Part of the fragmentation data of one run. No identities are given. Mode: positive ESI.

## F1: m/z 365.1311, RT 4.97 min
|| m/z || RA ||
|| 365.130 || 98 ||
|| 363.208 || 100 ||
|| 363.174 || 42 ||
|| 346.268 || 13 ||
|| 307.190 || 13 ||
|| 285.097 || 50 ||
|| 278.211 || 18 ||
|| 267.085 || 21 ||
|| 247.082 || 67 ||
|| 245.065 || 23 ||
|| 229.072 || 28 ||
|| 217.071 || 22 ||
|| 215.021 || 17 ||
|| 199.059 || 13 ||
|| 180.991 || 14 ||
|| 147.112 || 15 ||
|| 133.100 || 14 ||
|| 109.099 || 13 ||

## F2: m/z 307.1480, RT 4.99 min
|| m/z || RA ||
|| 307.147 || 100 ||
|| 305.166 || 42 ||
|| 291.242 || 25 ||
|| 247.089 || 16 ||
|| 245.070 || 21 ||
|| 235.083 || 68 ||
|| 220.205 || 19 ||
|| 217.071 || 28 ||
|| 199.062 || 23 ||
|| 197.010 || 20 ||
|| 165.087 || 28 ||
|| 135.078 || 21 ||
|| 133.098 || 16 ||
|| 123.043 || 19 ||
|| 107.083 || 19 ||
|| 98.975 || 17 ||
|| 95.084 || 20 ||
|| 83.085 || 18 ||

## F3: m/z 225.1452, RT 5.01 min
|| m/z || RA ||
|| 225.146 || 100 ||
|| 219.085 || 8 ||
|| 217.072 || 8 ||
|| 210.123 || 28 ||
|| 203.055 || 8 ||
|| 201.078 || 12 ||
|| 195.098 || 25 ||
|| 193.036 || 9 ||
|| 189.040 || 11 ||
|| 177.087 || 16 ||
|| 176.981 || 9 ||
|| 174.985 || 15 ||
|| 149.095 || 9 ||
|| 121.102 || 11 ||
|| 109.063 || 8 ||
|| 93.067 || 10 ||
|| 91.052 || 9 ||
|| 79.054 || 10 ||

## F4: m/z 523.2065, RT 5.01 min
|| m/z || RA ||
|| 523.207 || 100 ||
|| 521.329 || 56 ||
|| 521.303 || 61 ||
|| 520.291 || 31 ||
|| 464.192 || 23 ||
|| 463.187 || 90 ||
|| 404.167 || 8 ||
|| 403.165 || 29 ||
|| 343.149 || 13 ||
|| 283.124 || 8 ||
|| 267.156 || 7 ||
|| 262.107 || 11 ||
|| 261.105 || 19 ||
|| 201.124 || 24 ||
|| 183.114 || 7 ||
|| 159.114 || 12 ||
|| 143.082 || 10 ||
|| 117.068 || 12 ||

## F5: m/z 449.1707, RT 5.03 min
|| m/z || RA ||
|| 449.170 || 100 ||
|| 447.271 || 15 ||
|| 447.228 || 15 ||
|| 351.209 || 3 ||
|| 334.091 || 5 ||
|| 333.088 || 23 ||
|| 259.151 || 5 ||
|| 245.135 || 5 ||
|| 241.140 || 5 ||
|| 227.125 || 5 ||
|| 203.126 || 4 ||
|| 193.118 || 4 ||
|| 189.110 || 3 ||
|| 171.100 || 2 ||
|| 149.057 || 2 ||
|| 139.110 || 4 ||
|| 133.063 || 3 ||
|| 125.094 || 5 ||

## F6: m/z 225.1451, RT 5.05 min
|| m/z || RA ||
|| 225.146 || 100 ||
|| 215.018 || 11 ||
|| 210.122 || 24 ||
|| 203.059 || 9 ||
|| 195.101 || 12 ||
|| 189.041 || 16 ||
|| 184.966 || 10 ||
|| 177.086 || 19 ||
|| 176.980 || 11 ||
|| 174.981 || 20 ||
|| 158.970 || 10 ||
|| 149.094 || 10 ||
|| 134.095 || 10 ||
|| 109.063 || 12 ||
|| 105.067 || 12 ||
|| 105.033 || 9 ||
|| 95.084 || 9 ||
|| 84.958 || 9 ||

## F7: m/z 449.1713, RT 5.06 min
|| m/z || RA ||
|| 449.171 || 100 ||
|| 447.266 || 14 ||
|| 447.230 || 18 ||
|| 351.207 || 4 ||
|| 334.092 || 5 ||
|| 333.088 || 21 ||
|| 245.135 || 5 ||
|| 241.139 || 4 ||
|| 229.065 || 9 ||
|| 227.123 || 5 ||
|| 203.124 || 4 ||
|| 193.118 || 3 ||
|| 189.109 || 3 ||
|| 149.058 || 4 ||
|| 142.157 || 4 ||
|| 139.110 || 5 ||
|| 133.062 || 11 ||
|| 125.095 || 4 ||

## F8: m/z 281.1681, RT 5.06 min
|| m/z || RA ||
|| 281.169 || 29 ||
|| 243.090 || 8 ||
|| 220.204 || 10 ||
|| 215.018 || 10 ||
|| 211.185 || 26 ||
|| 211.069 || 11 ||
|| 210.182 || 100 ||
|| 191.056 || 8 ||
|| 165.088 || 8 ||
|| 147.077 || 8 ||
|| 127.007 || 9 ||
|| 109.098 || 9 ||
|| 107.085 || 12 ||
|| 105.070 || 11 ||
|| 105.030 || 16 ||
|| 95.083 || 11 ||
|| 93.068 || 10 ||
|| 81.070 || 13 ||

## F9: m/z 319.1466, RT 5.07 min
|| m/z || RA ||
|| 319.147 || 100 ||
|| 317.165 || 5 ||
|| 271.103 || 2 ||
|| 261.106 || 3 ||
|| 249.059 || 2 ||
|| 247.082 || 2 ||
|| 245.063 || 3 ||
|| 233.063 || 2 ||
|| 231.055 || 2 ||
|| 215.059 || 2 ||
|| 215.020 || 5 ||
|| 213.041 || 2 ||
|| 197.112 || 19 ||
|| 197.009 || 4 ||
|| 150.061 || 3 ||
|| 149.059 || 4 ||
|| 119.083 || 2 ||
|| 105.030 || 3 ||

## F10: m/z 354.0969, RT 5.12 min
|| m/z || RA ||
|| 354.096 || 100 ||
|| 352.212 || 63 ||
|| 351.204 || 28 ||
|| 335.185 || 26 ||
|| 285.060 || 13 ||
|| 282.202 || 15 ||
|| 247.128 || 13 ||
|| 247.082 || 13 ||
|| 245.067 || 13 ||
|| 229.071 || 17 ||
|| 215.019 || 26 ||
|| 197.011 || 17 ||
|| 175.110 || 14 ||
|| 151.071 || 13 ||
|| 119.083 || 13 ||
|| 105.031 || 17 ||
|| 95.082 || 13 ||
|| 91.054 || 14 ||

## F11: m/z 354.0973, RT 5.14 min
|| m/z || RA ||
|| 354.098 || 100 ||
|| 352.213 || 35 ||
|| 352.181 || 11 ||
|| 351.209 || 30 ||
|| 335.179 || 15 ||
|| 323.265 || 10 ||
|| 281.101 || 9 ||
|| 267.053 || 11 ||
|| 247.081 || 15 ||
|| 245.066 || 17 ||
|| 229.074 || 11 ||
|| 215.018 || 18 ||
|| 213.078 || 9 ||
|| 197.010 || 15 ||
|| 153.018 || 10 ||
|| 123.079 || 9 ||
|| 121.026 || 15 ||
|| 107.085 || 16 ||

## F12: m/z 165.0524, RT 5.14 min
|| m/z || RA ||
|| 165.053 || 14 ||
|| 163.026 || 6 ||
|| 122.033 || 6 ||
|| 121.027 || 100 ||
|| 111.043 || 10 ||
|| 107.047 || 7 ||
|| 105.033 || 50 ||
|| 102.971 || 11 ||
|| 95.046 || 19 ||
|| 91.051 || 5 ||
|| 84.958 || 52 ||
|| 77.037 || 14 ||
|| 56.966 || 5 ||

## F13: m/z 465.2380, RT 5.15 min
|| m/z || RA ||
|| 465.238 || 100 ||
|| 463.257 || 42 ||
|| 463.226 || 31 ||
|| 462.278 || 6 ||
|| 462.248 || 6 ||
|| 403.208 || 4 ||
|| 403.169 || 4 ||
|| 381.089 || 5 ||
|| 353.094 || 4 ||
|| 277.065 || 7 ||
|| 261.106 || 6 ||
|| 249.103 || 7 ||
|| 245.071 || 7 ||
|| 237.103 || 3 ||
|| 233.076 || 9 ||
|| 149.058 || 18 ||
|| 149.021 || 5 ||
|| 135.112 || 3 ||

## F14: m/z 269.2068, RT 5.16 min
|| m/z || RA ||
|| 267.154 || 100 ||
|| 249.143 || 30 ||
|| 247.085 || 10 ||
|| 237.097 || 23 ||
|| 219.087 || 14 ||
|| 215.017 || 9 ||
|| 197.009 || 8 ||
|| 189.042 || 9 ||
|| 171.029 || 8 ||
|| 149.056 || 7 ||
|| 111.080 || 8 ||
|| 107.082 || 7 ||
|| 105.069 || 8 ||
|| 105.032 || 8 ||
|| 95.085 || 8 ||
|| 93.068 || 7 ||
|| 91.054 || 8 ||
|| 79.053 || 9 ||

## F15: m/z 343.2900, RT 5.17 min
|| m/z || RA ||
|| 245.064 || 4 ||
|| 241.231 || 12 ||
|| 240.229 || 100 ||
|| 183.172 || 6 ||
|| 163.073 || 12 ||
|| 109.099 || 2 ||
|| 105.031 || 11 ||
|| 97.099 || 2 ||

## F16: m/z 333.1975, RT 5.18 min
|| m/z || RA ||
|| 333.197 || 54 ||
|| 331.237 || 4 ||
|| 331.187 || 10 ||
|| 245.067 || 6 ||
|| 229.072 || 7 ||
|| 215.020 || 9 ||
|| 195.096 || 7 ||
|| 165.052 || 56 ||
|| 150.061 || 11 ||
|| 149.057 || 100 ||
|| 149.020 || 7 ||
|| 139.048 || 4 ||
|| 137.058 || 5 ||
|| 121.026 || 32 ||
|| 119.083 || 5 ||
|| 105.032 || 29 ||
|| 95.084 || 4 ||
|| 93.069 || 6 ||

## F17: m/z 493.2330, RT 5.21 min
|| m/z || RA ||
|| 493.232 || 100 ||
|| 491.288 || 25 ||
|| 491.253 || 27 ||
|| 490.331 || 3 ||
|| 490.279 || 5 ||
|| 305.132 || 19 ||
|| 267.113 || 6 ||
|| 263.078 || 4 ||
|| 261.105 || 4 ||
|| 250.112 || 5 ||
|| 249.139 || 4 ||
|| 249.105 || 40 ||
|| 245.130 || 4 ||
|| 227.124 || 4 ||
|| 211.091 || 3 ||
|| 189.110 || 3 ||
|| 133.099 || 3 ||
|| 125.094 || 5 ||

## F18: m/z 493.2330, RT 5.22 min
|| m/z || RA ||
|| 493.231 || 100 ||
|| 491.342 || 5 ||
|| 491.288 || 29 ||
|| 491.256 || 22 ||
|| 490.330 || 5 ||
|| 490.297 || 5 ||
|| 306.135 || 4 ||
|| 305.130 || 21 ||
|| 267.119 || 4 ||
|| 263.074 || 4 ||
|| 261.103 || 5 ||
|| 250.110 || 7 ||
|| 249.106 || 48 ||
|| 245.134 || 4 ||
|| 233.073 || 4 ||
|| 227.123 || 5 ||
|| 189.109 || 6 ||
|| 125.093 || 5 ||

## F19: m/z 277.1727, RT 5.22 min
|| m/z || RA ||
|| 277.174 || 100 ||
|| 275.272 || 11 ||
|| 252.957 || 9 ||
|| 243.056 || 6 ||
|| 236.949 || 5 ||
|| 234.948 || 25 ||
|| 227.054 || 5 ||
|| 215.020 || 7 ||
|| 199.061 || 6 ||
|| 135.113 || 8 ||
|| 121.098 || 5 ||
|| 107.083 || 6 ||
|| 105.068 || 6 ||
|| 105.032 || 8 ||
|| 95.084 || 6 ||
|| 93.067 || 8 ||
|| 91.053 || 10 ||
|| 81.069 || 10 ||

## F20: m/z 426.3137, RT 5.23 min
|| m/z || RA ||
|| 426.311 || 33 ||
|| 424.316 || 12 ||
|| 424.231 || 19 ||
|| 423.312 || 16 ||
|| 423.226 || 23 ||
|| 387.159 || 23 ||
|| 263.076 || 43 ||
|| 247.079 || 9 ||
|| 245.065 || 21 ||
|| 242.210 || 19 ||
|| 215.024 || 10 ||
|| 128.105 || 11 ||
|| 125.095 || 10 ||
|| 123.113 || 21 ||
|| 102.090 || 100 ||
|| 95.082 || 8 ||
|| 84.079 || 8 ||
|| 81.069 || 9 ||

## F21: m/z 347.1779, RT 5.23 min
|| m/z || RA ||
|| 347.179 || 100 ||
|| 345.194 || 21 ||
|| 345.160 || 25 ||
|| 345.131 || 25 ||
|| 269.028 || 21 ||
|| 245.066 || 18 ||
|| 243.051 || 25 ||
|| 227.053 || 10 ||
|| 225.040 || 19 ||
|| 166.057 || 14 ||
|| 165.053 || 53 ||
|| 160.111 || 11 ||
|| 150.061 || 12 ||
|| 149.057 || 72 ||
|| 132.078 || 12 ||
|| 121.027 || 36 ||
|| 105.032 || 37 ||
|| 97.099 || 15 ||

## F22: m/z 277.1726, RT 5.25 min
|| m/z || RA ||
|| 277.173 || 100 ||
|| 275.274 || 7 ||
|| 275.159 || 3 ||
|| 263.075 || 3 ||
|| 245.063 || 3 ||
|| 235.949 || 3 ||
|| 234.948 || 12 ||
|| 197.006 || 4 ||
|| 189.043 || 3 ||
|| 171.029 || 4 ||
|| 135.077 || 3 ||
|| 123.076 || 3 ||
|| 119.083 || 3 ||
|| 107.083 || 3 ||
|| 95.082 || 3 ||
|| 93.069 || 3 ||
|| 91.052 || 3 ||
|| 81.068 || 3 ||

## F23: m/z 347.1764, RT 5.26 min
|| m/z || RA ||
|| 347.177 || 100 ||
|| 345.196 || 18 ||
|| 345.163 || 18 ||
|| 345.123 || 12 ||
|| 329.165 || 7 ||
|| 263.075 || 11 ||
|| 247.083 || 8 ||
|| 245.064 || 9 ||
|| 215.018 || 8 ||
|| 171.097 || 8 ||
|| 165.053 || 13 ||
|| 149.056 || 20 ||
|| 141.017 || 8 ||
|| 134.095 || 9 ||
|| 131.083 || 9 ||
|| 125.092 || 13 ||
|| 105.031 || 14 ||
|| 95.082 || 9 ||

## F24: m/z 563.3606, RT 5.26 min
|| m/z || RA ||
|| 563.363 || 100 ||
|| 561.328 || 18 ||
|| 560.313 || 1 ||
|| 506.306 || 1 ||
|| 505.310 || 1 ||
|| 447.263 || 1 ||
|| 419.235 || 1 ||
|| 415.225 || 1 ||
|| 353.092 || 1 ||
|| 337.098 || 2 ||
|| 335.177 || 1 ||
|| 323.178 || 2 ||
|| 267.154 || 1 ||
|| 261.105 || 3 ||
|| 227.125 || 3 ||
|| 189.110 || 1 ||
|| 125.094 || 1 ||
|| 123.039 || 1 ||

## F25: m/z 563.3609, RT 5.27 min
|| m/z || RA ||
|| 563.362 || 100 ||
|| 561.329 || 16 ||
|| 560.316 || 2 ||
|| 505.305 || 1 ||
|| 447.266 || 2 ||
|| 445.249 || 1 ||
|| 397.219 || 1 ||
|| 373.181 || 1 ||
|| 337.099 || 1 ||
|| 335.180 || 1 ||
|| 323.178 || 3 ||
|| 277.174 || 1 ||
|| 261.104 || 2 ||
|| 245.135 || 1 ||
|| 227.123 || 3 ||
|| 189.108 || 1 ||
|| 143.105 || 1 ||
|| 125.094 || 1 ||

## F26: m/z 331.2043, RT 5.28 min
|| m/z || RA ||
|| 329.165 || 11 ||
|| 263.077 || 18 ||
|| 247.082 || 11 ||
|| 245.064 || 20 ||
|| 227.055 || 11 ||
|| 171.098 || 10 ||
|| 150.061 || 17 ||
|| 149.057 || 100 ||
|| 133.097 || 14 ||
|| 125.093 || 32 ||
|| 123.078 || 15 ||
|| 121.098 || 13 ||
|| 119.083 || 12 ||
|| 107.083 || 30 ||
|| 105.030 || 35 ||
|| 97.099 || 37 ||
|| 95.084 || 17 ||
|| 83.085 || 14 ||

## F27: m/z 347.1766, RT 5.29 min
|| m/z || RA ||
|| 347.177 || 100 ||
|| 345.201 || 33 ||
|| 345.162 || 23 ||
|| 332.250 || 8 ||
|| 285.193 || 13 ||
|| 267.155 || 8 ||
|| 245.065 || 9 ||
|| 243.052 || 8 ||
|| 227.059 || 9 ||
|| 180.097 || 13 ||
|| 149.092 || 8 ||
|| 146.057 || 14 ||
|| 133.098 || 11 ||
|| 125.095 || 8 ||
|| 123.077 || 10 ||
|| 119.085 || 11 ||
|| 95.082 || 10 ||
|| 91.050 || 7 ||

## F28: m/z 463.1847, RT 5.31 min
|| m/z || RA ||
|| 463.185 || 100 ||
|| 461.277 || 7 ||
|| 461.245 || 7 ||
|| 461.173 || 1 ||
|| 460.271 || 1 ||
|| 348.105 || 4 ||
|| 347.104 || 18 ||
|| 263.079 || 1 ||
|| 261.105 || 1 ||
|| 255.155 || 1 ||
|| 249.100 || 1 ||
|| 245.134 || 2 ||
|| 243.082 || 1 ||
|| 233.074 || 4 ||
|| 180.099 || 1 ||
|| 135.114 || 1 ||
|| 125.093 || 1 ||
|| 93.068 || 1 ||

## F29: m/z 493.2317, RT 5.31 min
|| m/z || RA ||
|| 493.231 || 100 ||
|| 491.288 || 20 ||
|| 490.329 || 3 ||
|| 490.281 || 3 ||
|| 473.232 || 1 ||
|| 335.169 || 1 ||
|| 305.129 || 1 ||
|| 301.094 || 2 ||
|| 263.075 || 2 ||
|| 251.120 || 2 ||
|| 249.143 || 2 ||
|| 249.106 || 4 ||
|| 233.074 || 3 ||
|| 227.125 || 3 ||
|| 153.087 || 1 ||
|| 149.094 || 1 ||
|| 123.040 || 1 ||
|| 97.100 || 1 ||

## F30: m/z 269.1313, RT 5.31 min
|| m/z || RA ||
|| 269.131 || 7 ||
|| 267.152 || 100 ||
|| 267.103 || 7 ||
|| 249.143 || 29 ||
|| 247.080 || 10 ||
|| 237.097 || 6 ||
|| 215.056 || 6 ||
|| 215.018 || 10 ||
|| 199.062 || 6 ||
|| 197.006 || 9 ||
|| 189.039 || 10 ||
|| 181.049 || 8 ||
|| 151.109 || 9 ||
|| 149.057 || 13 ||
|| 125.093 || 6 ||
|| 123.075 || 7 ||
|| 105.067 || 6 ||
|| 105.029 || 7 ||

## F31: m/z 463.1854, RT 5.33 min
|| m/z || RA ||
|| 463.185 || 100 ||
|| 461.276 || 6 ||
|| 461.243 || 7 ||
|| 460.322 || 2 ||
|| 348.107 || 4 ||
|| 347.104 || 21 ||
|| 273.164 || 1 ||
|| 261.105 || 3 ||
|| 255.156 || 2 ||
|| 249.102 || 1 ||
|| 245.134 || 1 ||
|| 243.080 || 3 ||
|| 233.075 || 4 ||
|| 227.125 || 2 ||
|| 180.100 || 2 ||
|| 135.114 || 1 ||
|| 125.094 || 2 ||
|| 107.083 || 1 ||

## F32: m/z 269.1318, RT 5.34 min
|| m/z || RA ||
|| 267.152 || 100 ||
|| 255.090 || 8 ||
|| 250.143 || 7 ||
|| 249.140 || 31 ||
|| 235.085 || 7 ||
|| 227.055 || 8 ||
|| 215.019 || 10 ||
|| 209.065 || 8 ||
|| 203.058 || 10 ||
|| 197.010 || 12 ||
|| 149.057 || 8 ||
|| 145.099 || 7 ||
|| 135.113 || 10 ||
|| 133.099 || 7 ||
|| 121.101 || 10 ||
|| 95.085 || 12 ||
|| 93.068 || 10 ||
|| 91.054 || 8 ||

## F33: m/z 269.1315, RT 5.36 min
|| m/z || RA ||
|| 269.134 || 24 ||
|| 267.151 || 100 ||
|| 249.144 || 34 ||
|| 237.061 || 9 ||
|| 219.053 || 10 ||
|| 211.061 || 8 ||
|| 203.055 || 8 ||
|| 201.038 || 13 ||
|| 171.033 || 6 ||
|| 149.058 || 15 ||
|| 128.984 || 7 ||
|| 123.077 || 8 ||
|| 121.098 || 9 ||
|| 119.084 || 6 ||
|| 107.084 || 8 ||
|| 93.068 || 9 ||
|| 91.052 || 6 ||
|| 81.069 || 11 ||

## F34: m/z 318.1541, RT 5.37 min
|| m/z || RA ||
|| 245.066 || 14 ||
|| 242.066 || 40 ||
|| 240.047 || 7 ||
|| 227.055 || 8 ||
|| 224.056 || 38 ||
|| 207.050 || 8 ||
|| 206.047 || 16 ||
|| 180.099 || 100 ||
|| 176.993 || 30 ||
|| 158.985 || 11 ||
|| 150.060 || 35 ||
|| 149.058 || 39 ||
|| 138.090 || 8 ||
|| 133.099 || 8 ||
|| 106.035 || 13 ||
|| 105.032 || 37 ||
|| 83.085 || 8 ||
|| 79.054 || 8 ||

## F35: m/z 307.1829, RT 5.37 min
|| m/z || RA ||
|| 307.183 || 100 ||
|| 305.164 || 32 ||
|| 263.075 || 14 ||
|| 247.081 || 20 ||
|| 245.066 || 43 ||
|| 237.067 || 14 ||
|| 235.072 || 14 ||
|| 231.088 || 14 ||
|| 231.045 || 12 ||
|| 227.052 || 21 ||
|| 219.049 || 13 ||
|| 215.057 || 15 ||
|| 201.037 || 11 ||
|| 191.063 || 15 ||
|| 189.042 || 14 ||
|| 131.000 || 12 ||
|| 93.068 || 11 ||
|| 81.069 || 15 ||

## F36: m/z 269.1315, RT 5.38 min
|| m/z || RA ||
|| 269.132 || 40 ||
|| 267.151 || 100 ||
|| 249.141 || 37 ||
|| 237.061 || 16 ||
|| 229.075 || 9 ||
|| 219.053 || 17 ||
|| 215.015 || 8 ||
|| 197.006 || 10 ||
|| 189.042 || 7 ||
|| 163.025 || 7 ||
|| 146.993 || 8 ||
|| 137.095 || 8 ||
|| 133.096 || 7 ||
|| 128.983 || 10 ||
|| 119.083 || 9 ||
|| 105.030 || 18 ||
|| 95.084 || 10 ||
|| 93.068 || 8 ||

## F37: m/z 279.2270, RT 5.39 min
|| m/z || RA ||
|| 277.173 || 100 ||
|| 277.136 || 8 ||
|| 237.063 || 6 ||
|| 197.009 || 7 ||
|| 159.114 || 6 ||
|| 149.129 || 7 ||
|| 135.116 || 13 ||
|| 131.084 || 9 ||
|| 121.099 || 12 ||
|| 109.100 || 8 ||
|| 107.082 || 8 ||
|| 105.068 || 7 ||
|| 95.084 || 21 ||
|| 95.047 || 7 ||
|| 93.068 || 12 ||
|| 91.052 || 8 ||
|| 81.069 || 16 ||
|| 79.053 || 7 ||

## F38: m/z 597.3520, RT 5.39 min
|| m/z || RA ||
|| 597.346 || 4 ||
|| 595.333 || 3 ||
|| 305.181 || 8 ||
|| 181.102 || 12 ||
|| 180.099 || 100 ||
|| 126.089 || 3 ||

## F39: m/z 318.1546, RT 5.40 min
|| m/z || RA ||
|| 280.258 || 13 ||
|| 278.244 || 8 ||
|| 258.061 || 9 ||
|| 247.080 || 14 ||
|| 242.069 || 47 ||
|| 235.083 || 8 ||
|| 225.060 || 9 ||
|| 224.054 || 25 ||
|| 217.071 || 9 ||
|| 206.046 || 20 ||
|| 181.101 || 12 ||
|| 180.100 || 100 ||
|| 176.995 || 22 ||
|| 150.062 || 32 ||
|| 149.057 || 50 ||
|| 123.076 || 8 ||
|| 105.031 || 27 ||
|| 95.085 || 8 ||

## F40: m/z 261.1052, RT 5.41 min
|| m/z || RA ||
|| 261.104 || 100 ||
|| 247.078 || 6 ||
|| 243.088 || 7 ||
|| 229.073 || 8 ||
|| 215.018 || 8 ||
|| 201.041 || 8 ||
|| 199.066 || 7 ||
|| 197.010 || 13 ||
|| 189.044 || 10 ||
|| 175.026 || 7 ||
|| 167.034 || 9 ||
|| 146.093 || 6 ||
|| 137.054 || 7 ||
|| 130.999 || 8 ||
|| 109.060 || 8 ||
|| 105.033 || 10 ||
|| 81.068 || 7 ||
|| 79.053 || 7 ||

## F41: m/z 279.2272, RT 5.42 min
|| m/z || RA ||
|| 277.172 || 100 ||
|| 215.017 || 4 ||
|| 197.008 || 4 ||
|| 149.129 || 3 ||
|| 137.131 || 3 ||
|| 135.114 || 5 ||
|| 133.099 || 4 ||
|| 121.100 || 4 ||
|| 117.068 || 3 ||
|| 111.078 || 3 ||
|| 109.099 || 5 ||
|| 107.085 || 8 ||
|| 105.068 || 4 ||
|| 105.033 || 4 ||
|| 95.083 || 6 ||
|| 93.068 || 10 ||
|| 81.068 || 9 ||
|| 79.054 || 7 ||

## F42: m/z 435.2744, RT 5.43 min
|| m/z || RA ||
|| 435.270 || 79 ||
|| 433.248 || 68 ||
|| 417.265 || 8 ||
|| 367.172 || 3 ||
|| 349.159 || 3 ||
|| 291.153 || 2 ||
|| 245.067 || 3 ||
|| 233.110 || 2 ||
|| 227.123 || 2 ||
|| 157.083 || 3 ||
|| 141.126 || 5 ||
|| 140.050 || 7 ||
|| 139.047 || 100 ||
|| 121.100 || 2 ||
|| 121.038 || 13 ||
|| 111.078 || 2 ||
|| 107.085 || 3 ||
|| 83.084 || 4 ||

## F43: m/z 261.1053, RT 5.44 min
|| m/z || RA ||
|| 261.105 || 100 ||
|| 231.049 || 6 ||
|| 215.021 || 8 ||
|| 197.044 || 7 ||
|| 189.047 || 8 ||
|| 163.024 || 6 ||
|| 149.092 || 7 ||
|| 145.097 || 10 ||
|| 137.055 || 13 ||
|| 133.100 || 8 ||
|| 121.100 || 6 ||
|| 109.065 || 14 ||
|| 107.082 || 6 ||
|| 105.069 || 7 ||
|| 105.035 || 6 ||
|| 95.084 || 12 ||
|| 93.069 || 9 ||
|| 81.069 || 12 ||

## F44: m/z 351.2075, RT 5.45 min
|| m/z || RA ||
|| 351.207 || 100 ||
|| 349.278 || 4 ||
|| 349.230 || 5 ||
|| 349.191 || 30 ||
|| 335.183 || 12 ||
|| 333.284 || 6 ||
|| 333.199 || 5 ||
|| 305.120 || 4 ||
|| 291.194 || 5 ||
|| 259.082 || 4 ||
|| 257.067 || 3 ||
|| 245.063 || 4 ||
|| 231.085 || 4 ||
|| 229.072 || 4 ||
|| 217.069 || 3 ||
|| 215.057 || 3 ||
|| 194.113 || 3 ||
|| 165.088 || 3 ||

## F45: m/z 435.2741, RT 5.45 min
|| m/z || RA ||
|| 433.247 || 100 ||
|| 432.239 || 6 ||
|| 417.217 || 4 ||
|| 371.204 || 4 ||
|| 367.175 || 6 ||
|| 353.198 || 5 ||
|| 335.182 || 5 ||
|| 291.148 || 5 ||
|| 263.073 || 4 ||
|| 245.062 || 4 ||
|| 219.098 || 3 ||
|| 217.075 || 4 ||
|| 139.048 || 37 ||
|| 133.062 || 3 ||
|| 125.092 || 4 ||
|| 121.037 || 8 ||
|| 119.082 || 4 ||
|| 107.083 || 3 ||

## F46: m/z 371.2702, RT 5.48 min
|| m/z || RA ||
|| 371.270 || 100 ||
|| 369.255 || 8 ||
|| 369.219 || 4 ||
|| 369.187 || 3 ||
|| 353.194 || 14 ||
|| 345.190 || 2 ||
|| 335.181 || 3 ||
|| 281.206 || 2 ||
|| 247.080 || 5 ||
|| 245.067 || 4 ||
|| 233.065 || 4 ||
|| 231.090 || 3 ||
|| 215.058 || 4 ||
|| 151.109 || 2 ||
|| 149.057 || 6 ||
|| 125.094 || 3 ||
|| 109.097 || 3 ||
|| 105.069 || 3 ||

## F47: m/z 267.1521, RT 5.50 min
|| m/z || RA ||
|| 267.152 || 100 ||
|| 265.257 || 6 ||
|| 265.135 || 12 ||
|| 249.141 || 24 ||
|| 245.103 || 7 ||
|| 215.021 || 8 ||
|| 197.011 || 9 ||
|| 149.096 || 6 ||
|| 133.062 || 4 ||
|| 131.084 || 4 ||
|| 119.084 || 6 ||
|| 107.083 || 7 ||
|| 105.067 || 6 ||
|| 105.031 || 5 ||
|| 98.975 || 5 ||
|| 95.084 || 7 ||
|| 93.068 || 4 ||
|| 81.068 || 6 ||

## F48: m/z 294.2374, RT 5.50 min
|| m/z || RA ||
|| 234.217 || 14 ||
|| 225.201 || 16 ||
|| 224.198 || 100 ||
|| 215.021 || 20 ||
|| 178.999 || 13 ||
|| 154.121 || 17 ||
|| 151.110 || 11 ||
|| 135.112 || 12 ||
|| 133.100 || 12 ||
|| 133.062 || 21 ||
|| 131.084 || 12 ||
|| 121.100 || 18 ||
|| 109.099 || 21 ||
|| 107.083 || 24 ||
|| 105.068 || 12 ||
|| 95.083 || 18 ||
|| 93.068 || 16 ||
|| 81.067 || 11 ||

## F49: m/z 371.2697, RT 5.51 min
|| m/z || RA ||
|| 371.270 || 100 ||
|| 369.253 || 12 ||
|| 369.219 || 4 ||
|| 354.194 || 2 ||
|| 353.194 || 9 ||
|| 335.181 || 5 ||
|| 263.075 || 3 ||
|| 247.083 || 3 ||
|| 245.065 || 2 ||
|| 233.065 || 2 ||
|| 231.047 || 2 ||
|| 229.139 || 3 ||
|| 229.071 || 2 ||
|| 149.059 || 3 ||
|| 137.095 || 3 ||
|| 119.084 || 2 ||
|| 109.099 || 5 ||
|| 95.083 || 2 ||

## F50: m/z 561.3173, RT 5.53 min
|| m/z || RA ||
|| 559.313 || 100 ||
|| 545.330 || 11 ||
|| 543.311 || 12 ||
|| 447.266 || 17 ||
|| 415.222 || 11 ||
|| 373.216 || 18 ||
|| 355.205 || 12 ||
|| 307.088 || 32 ||
|| 279.152 || 28 ||
|| 261.104 || 11 ||
|| 245.134 || 11 ||
|| 231.118 || 11 ||
|| 227.124 || 34 ||
|| 213.109 || 20 ||
|| 189.109 || 20 ||
|| 171.099 || 13 ||
|| 125.094 || 31 ||
|| 111.078 || 15 ||

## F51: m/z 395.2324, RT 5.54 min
|| m/z || RA ||
|| 395.232 || 76 ||
|| 393.252 || 66 ||
|| 393.218 || 44 ||
|| 371.202 || 8 ||
|| 369.186 || 12 ||
|| 353.195 || 18 ||
|| 351.177 || 9 ||
|| 335.180 || 15 ||
|| 263.076 || 100 ||
|| 247.084 || 9 ||
|| 246.066 || 15 ||
|| 245.066 || 98 ||
|| 227.055 || 32 ||
|| 209.075 || 17 ||
|| 209.045 || 7 ||
|| 189.042 || 10 ||
|| 145.100 || 8 ||
|| 125.094 || 10 ||

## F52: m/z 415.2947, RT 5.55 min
|| m/z || RA ||
|| 415.294 || 100 ||
|| 413.281 || 12 ||
|| 413.243 || 2 ||
|| 413.190 || 2 ||
|| 389.213 || 1 ||
|| 385.186 || 1 ||
|| 373.213 || 1 ||
|| 371.202 || 3 ||
|| 353.191 || 3 ||
|| 335.182 || 3 ||
|| 263.074 || 4 ||
|| 259.083 || 1 ||
|| 245.065 || 4 ||
|| 227.055 || 2 ||
|| 217.071 || 1 ||
|| 149.059 || 1 ||
|| 119.084 || 2 ||
|| 95.085 || 1 ||

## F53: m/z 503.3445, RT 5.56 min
|| m/z || RA ||
|| 503.344 || 100 ||
|| 501.324 || 9 ||
|| 501.271 || 9 ||
|| 500.326 || 1 ||
|| 500.268 || 1 ||
|| 279.150 || 1 ||
|| 267.152 || 2 ||
|| 265.135 || 1 ||
|| 263.157 || 2 ||
|| 263.112 || 1 ||
|| 263.080 || 1 ||
|| 262.110 || 2 ||
|| 261.104 || 7 ||
|| 245.068 || 1 ||
|| 233.073 || 2 ||
|| 227.124 || 1 ||
|| 149.055 || 1 ||
|| 125.095 || 1 ||

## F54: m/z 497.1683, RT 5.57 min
|| m/z || RA ||
|| 497.168 || 100 ||
|| 495.283 || 6 ||
|| 495.250 || 3 ||
|| 494.303 || 2 ||
|| 382.089 || 2 ||
|| 381.087 || 8 ||
|| 305.096 || 2 ||
|| 277.062 || 6 ||
|| 262.107 || 2 ||
|| 261.105 || 16 ||
|| 245.064 || 1 ||
|| 234.077 || 2 ||
|| 233.074 || 8 ||
|| 157.080 || 1 ||
|| 133.085 || 1 ||
|| 129.051 || 1 ||
|| 107.081 || 1 ||
|| 89.059 || 1 ||

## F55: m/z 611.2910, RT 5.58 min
|| m/z || RA ||
|| 611.291 || 100 ||
|| 609.317 || 4 ||
|| 609.250 || 1 ||
|| 608.333 || 2 ||
|| 441.186 || 1 ||
|| 438.211 || 2 ||
|| 437.207 || 10 ||
|| 425.191 || 1 ||
|| 424.194 || 4 ||
|| 423.189 || 20 ||
|| 401.211 || 1 ||
|| 337.097 || 1 ||
|| 227.124 || 5 ||
|| 213.109 || 2 ||
|| 211.090 || 7 ||
|| 197.075 || 2 ||
|| 189.108 || 1 ||
|| 125.095 || 1 ||

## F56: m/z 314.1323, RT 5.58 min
|| m/z || RA ||
|| 263.075 || 32 ||
|| 249.060 || 20 ||
|| 245.065 || 46 ||
|| 231.050 || 27 ||
|| 227.056 || 27 ||
|| 213.040 || 12 ||
|| 209.046 || 7 ||
|| 207.050 || 6 ||
|| 189.041 || 12 ||
|| 171.030 || 8 ||
|| 150.062 || 9 ||
|| 149.057 || 100 ||
|| 133.099 || 7 ||
|| 125.094 || 8 ||
|| 107.083 || 6 ||
|| 105.032 || 41 ||
|| 95.085 || 6 ||
|| 83.083 || 5 ||

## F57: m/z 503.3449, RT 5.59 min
|| m/z || RA ||
|| 503.345 || 100 ||
|| 501.326 || 9 ||
|| 501.274 || 7 ||
|| 500.264 || 1 ||
|| 485.334 || 1 ||
|| 435.163 || 1 ||
|| 417.150 || 2 ||
|| 399.141 || 2 ||
|| 345.192 || 1 ||
|| 267.150 || 1 ||
|| 265.137 || 2 ||
|| 263.157 || 2 ||
|| 262.107 || 1 ||
|| 261.105 || 6 ||
|| 245.065 || 1 ||
|| 233.070 || 1 ||
|| 227.123 || 1 ||
|| 180.100 || 1 ||

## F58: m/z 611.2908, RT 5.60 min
|| m/z || RA ||
|| 611.291 || 100 ||
|| 609.309 || 4 ||
|| 608.363 || 1 ||
|| 441.188 || 1 ||
|| 438.209 || 3 ||
|| 437.205 || 10 ||
|| 424.192 || 5 ||
|| 423.190 || 20 ||
|| 401.211 || 2 ||
|| 369.146 || 1 ||
|| 337.099 || 2 ||
|| 227.124 || 5 ||
|| 213.109 || 3 ||
|| 211.091 || 8 ||
|| 197.076 || 3 ||
|| 189.110 || 2 ||
|| 171.099 || 1 ||
|| 125.094 || 2 ||

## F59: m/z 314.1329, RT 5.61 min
|| m/z || RA ||
|| 263.075 || 36 ||
|| 249.059 || 22 ||
|| 245.066 || 64 ||
|| 231.050 || 35 ||
|| 227.056 || 22 ||
|| 213.040 || 20 ||
|| 209.046 || 10 ||
|| 195.033 || 7 ||
|| 189.041 || 14 ||
|| 171.032 || 8 ||
|| 150.061 || 18 ||
|| 149.057 || 100 ||
|| 125.094 || 11 ||
|| 109.099 || 7 ||
|| 107.083 || 10 ||
|| 106.036 || 7 ||
|| 105.031 || 32 ||
|| 97.101 || 8 ||

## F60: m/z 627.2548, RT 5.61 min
|| m/z || RA ||
|| 627.255 || 100 ||
|| 625.339 || 8 ||
|| 625.309 || 9 ||
|| 624.021 || 6 ||
|| 471.180 || 14 ||
|| 458.168 || 7 ||
|| 457.166 || 39 ||
|| 454.175 || 6 ||
|| 453.170 || 26 ||
|| 440.158 || 9 ||
|| 439.155 || 44 ||
|| 401.141 || 8 ||
|| 301.091 || 8 ||
|| 263.075 || 19 ||
|| 249.060 || 7 ||
|| 245.064 || 10 ||
|| 227.123 || 30 ||
|| 213.109 || 21 ||

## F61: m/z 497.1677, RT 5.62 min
|| m/z || RA ||
|| 497.168 || 100 ||
|| 495.281 || 3 ||
|| 494.306 || 1 ||
|| 383.091 || 1 ||
|| 382.092 || 4 ||
|| 381.087 || 19 ||
|| 375.133 || 1 ||
|| 371.205 || 1 ||
|| 305.094 || 2 ||
|| 263.076 || 1 ||
|| 262.108 || 1 ||
|| 261.105 || 6 ||
|| 245.067 || 1 ||
|| 234.077 || 3 ||
|| 233.074 || 22 ||
|| 157.080 || 1 ||
|| 107.084 || 1 ||
|| 89.058 || 1 ||

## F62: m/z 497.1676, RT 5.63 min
|| m/z || RA ||
|| 497.168 || 100 ||
|| 495.282 || 2 ||
|| 494.302 || 1 ||
|| 494.265 || 1 ||
|| 383.093 || 1 ||
|| 382.090 || 6 ||
|| 381.086 || 24 ||
|| 375.132 || 1 ||
|| 305.094 || 2 ||
|| 262.109 || 1 ||
|| 261.105 || 5 ||
|| 234.078 || 3 ||
|| 233.074 || 30 ||
|| 157.081 || 1 ||
|| 133.082 || 1 ||

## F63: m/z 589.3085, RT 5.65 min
|| m/z || RA ||
|| 589.317 || 72 ||
|| 587.344 || 38 ||
|| 587.311 || 38 ||
|| 587.279 || 33 ||
|| 586.328 || 22 ||
|| 571.302 || 28 ||
|| 551.404 || 22 ||
|| 415.220 || 23 ||
|| 401.209 || 43 ||
|| 383.200 || 31 ||
|| 349.192 || 29 ||
|| 337.097 || 25 ||
|| 233.076 || 22 ||
|| 227.123 || 100 ||
|| 213.109 || 44 ||
|| 189.109 || 42 ||
|| 171.097 || 26 ||
|| 125.094 || 34 ||

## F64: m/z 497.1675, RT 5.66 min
|| m/z || RA ||
|| 497.168 || 100 ||
|| 495.281 || 2 ||
|| 494.309 || 1 ||
|| 494.278 || 1 ||
|| 383.094 || 1 ||
|| 382.090 || 6 ||
|| 381.086 || 24 ||
|| 375.136 || 2 ||
|| 305.095 || 1 ||
|| 278.069 || 1 ||
|| 277.063 || 8 ||
|| 262.109 || 1 ||
|| 261.105 || 6 ||
|| 234.077 || 4 ||
|| 233.074 || 27 ||
|| 157.081 || 1 ||
|| 149.059 || 1 ||
|| 129.050 || 3 ||

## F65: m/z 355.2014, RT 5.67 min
|| m/z || RA ||
|| 355.203 || 100 ||
|| 353.272 || 4 ||
|| 353.216 || 15 ||
|| 335.187 || 9 ||
|| 309.248 || 10 ||
|| 259.116 || 7 ||
|| 251.113 || 7 ||
|| 247.080 || 6 ||
|| 217.071 || 6 ||
|| 215.018 || 10 ||
|| 209.076 || 13 ||
|| 191.063 || 11 ||
|| 151.108 || 5 ||
|| 151.072 || 4 ||
|| 149.057 || 12 ||
|| 147.040 || 4 ||
|| 107.082 || 5 ||
|| 105.032 || 14 ||

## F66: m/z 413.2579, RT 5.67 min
|| m/z || RA ||
|| 411.241 || 100 ||
|| 372.210 || 9 ||
|| 371.203 || 21 ||
|| 369.184 || 14 ||
|| 353.195 || 23 ||
|| 351.177 || 19 ||
|| 263.073 || 18 ||
|| 261.100 || 11 ||
|| 257.068 || 11 ||
|| 251.113 || 9 ||
|| 247.082 || 17 ||
|| 245.067 || 17 ||
|| 149.057 || 16 ||
|| 145.098 || 14 ||
|| 125.092 || 9 ||
|| 119.083 || 10 ||
|| 105.032 || 11 ||
|| 95.087 || 10 ||

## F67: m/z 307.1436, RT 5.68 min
|| m/z || RA ||
|| 305.158 || 9 ||
|| 263.075 || 49 ||
|| 247.077 || 10 ||
|| 246.067 || 9 ||
|| 245.065 || 100 ||
|| 235.081 || 11 ||
|| 228.058 || 8 ||
|| 227.055 || 50 ||
|| 217.071 || 22 ||
|| 209.046 || 14 ||
|| 199.061 || 15 ||
|| 189.039 || 21 ||
|| 171.029 || 19 ||
|| 125.094 || 10 ||
|| 107.084 || 8 ||
|| 97.099 || 12 ||
|| 81.067 || 10 ||
|| 79.052 || 11 ||

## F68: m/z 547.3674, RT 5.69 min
|| m/z || RA ||
|| 547.366 || 100 ||
|| 545.344 || 20 ||
|| 544.318 || 2 ||
|| 431.263 || 1 ||
|| 371.200 || 1 ||
|| 338.101 || 2 ||
|| 337.099 || 12 ||
|| 335.177 || 1 ||
|| 307.182 || 1 ||
|| 307.156 || 1 ||
|| 267.153 || 1 ||
|| 261.104 || 4 ||
|| 245.066 || 1 ||
|| 233.075 || 3 ||
|| 227.123 || 1 ||
|| 193.120 || 1 ||
|| 125.093 || 1 ||
|| 123.114 || 1 ||

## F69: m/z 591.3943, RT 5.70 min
|| m/z || RA ||
|| 591.395 || 100 ||
|| 589.378 || 18 ||
|| 589.322 || 7 ||
|| 557.316 || 2 ||
|| 539.309 || 2 ||
|| 415.222 || 2 ||
|| 397.213 || 2 ||
|| 387.227 || 4 ||
|| 369.220 || 3 ||
|| 337.097 || 6 ||
|| 285.237 || 3 ||
|| 277.171 || 3 ||
|| 245.133 || 4 ||
|| 227.124 || 10 ||
|| 189.109 || 5 ||
|| 188.090 || 2 ||
|| 171.099 || 3 ||
|| 125.094 || 4 ||

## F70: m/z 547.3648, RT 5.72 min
|| m/z || RA ||
|| 547.366 || 100 ||
|| 545.343 || 25 ||
|| 544.320 || 2 ||
|| 433.247 || 1 ||
|| 338.102 || 3 ||
|| 337.097 || 14 ||
|| 335.214 || 1 ||
|| 335.175 || 1 ||
|| 307.146 || 1 ||
|| 279.151 || 1 ||
|| 267.153 || 1 ||
|| 261.105 || 3 ||
|| 249.140 || 1 ||
|| 233.073 || 3 ||
|| 227.123 || 2 ||
|| 193.117 || 1 ||
|| 189.110 || 1 ||
|| 123.078 || 1 ||

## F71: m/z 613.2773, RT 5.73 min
|| m/z || RA ||
|| 613.279 || 95 ||
|| 611.325 || 98 ||
|| 610.316 || 20 ||
|| 471.176 || 13 ||
|| 455.185 || 18 ||
|| 453.172 || 34 ||
|| 443.192 || 14 ||
|| 426.179 || 32 ||
|| 425.174 || 100 ||
|| 387.202 || 12 ||
|| 365.131 || 10 ||
|| 337.098 || 21 ||
|| 301.091 || 24 ||
|| 263.073 || 36 ||
|| 247.080 || 11 ||
|| 245.064 || 18 ||
|| 227.124 || 39 ||
|| 189.107 || 11 ||

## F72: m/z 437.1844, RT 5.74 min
|| m/z || RA ||
|| 437.184 || 100 ||
|| 435.262 || 18 ||
|| 434.247 || 1 ||
|| 417.255 || 1 ||
|| 375.248 || 1 ||
|| 371.202 || 1 ||
|| 369.190 || 1 ||
|| 351.184 || 1 ||
|| 304.119 || 1 ||
|| 303.114 || 3 ||
|| 263.075 || 1 ||
|| 245.067 || 1 ||
|| 189.107 || 1 ||
|| 135.078 || 1 ||
|| 125.093 || 1 ||
|| 121.100 || 1 ||
|| 121.037 || 1 ||
|| 119.082 || 1 ||

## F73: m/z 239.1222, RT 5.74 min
|| m/z || RA ||
|| 231.013 || 4 ||
|| 227.055 || 3 ||
|| 219.081 || 3 ||
|| 217.071 || 3 ||
|| 215.016 || 4 ||
|| 201.038 || 3 ||
|| 197.010 || 6 ||
|| 167.030 || 3 ||
|| 164.072 || 3 ||
|| 163.071 || 23 ||
|| 163.028 || 4 ||
|| 146.994 || 3 ||
|| 145.020 || 3 ||
|| 121.099 || 3 ||
|| 121.025 || 6 ||
|| 119.081 || 4 ||
|| 105.031 || 100 ||
|| 95.046 || 14 ||

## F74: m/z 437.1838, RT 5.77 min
|| m/z || RA ||
|| 437.183 || 100 ||
|| 435.262 || 17 ||
|| 434.253 || 2 ||
|| 375.245 || 1 ||
|| 371.203 || 1 ||
|| 369.187 || 2 ||
|| 353.193 || 1 ||
|| 351.176 || 1 ||
|| 335.182 || 1 ||
|| 333.167 || 1 ||
|| 304.115 || 1 ||
|| 303.115 || 2 ||
|| 263.074 || 1 ||
|| 245.065 || 1 ||
|| 227.120 || 1 ||
|| 189.105 || 1 ||
|| 125.095 || 1 ||
|| 97.100 || 1 ||

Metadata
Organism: Homo sapiens
Instrument: impact
Method: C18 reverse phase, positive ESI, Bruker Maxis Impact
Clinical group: healthy
Material: feces
Extract: methanol-water (1:1)
Study: SEED Grants - - Fecal
Accession: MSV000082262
